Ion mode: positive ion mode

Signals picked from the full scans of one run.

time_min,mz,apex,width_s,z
4.65,342.148,1.8e1,5,-
4.65,137.057,1.8e1,3,-
4.65,114.975,7.1e0,4,-
4.66,609.189,2.5e1,3,-
4.66,597.193,1.2e1,4,-
4.68,141.962,3.3e1,16,-
4.68,577.162,3.1e1,3,-
4.68,289.990,3.0e1,2,-
4.69,171.990,9.1e0,6,-
4.70,202.951,4.1e0,4,-
4.71,666.076,3.0e0,4,-
4.74,158.009,1.7e1,8,-
4.74,114.980,1.0e1,6,-
4.74,565.174,9.1e0,3,-
4.74,735.909,8.1e0,4,-
4.74,142.961,3.0e0,4,-
4.76,759.189,4.1e0,4,-
4.77,596.176,1.5e1,4,-
4.78,110.021,1.7e1,6,-
4.78,241.892,5.1e0,7,-
4.79,115.965,8.1e0,5,-
4.79,595.169,3.0e1,10,-
4.80,140.965,4.1e0,4,-
4.81,145.934,7.3e0,3,-
4.82,577.161,3.5e1,6,-
4.82,156.975,1.4e1,3,-
4.82,100.510,1.2e1,3,-
4.82,112.957,1.1e1,6,-
4.82,113.017,3.0e0,5,-
4.84,165.061,2.5e1,3,-
4.84,109.031,2.0e0,5,-
4.85,375.013,2.6e1,4,-
4.85,433.116,9.3e0,3,-
4.85,787.203,1.0e1,4,-
4.85,801.926,9.1e0,4,-
4.85,639.196,2.0e0,5,-
4.86,813.175,2.0e1,3,-
4.86,156.966,8.1e0,4,-
4.88,785.195,1.3e1,4,-
4.88,1597.387,6.1e0,3,-
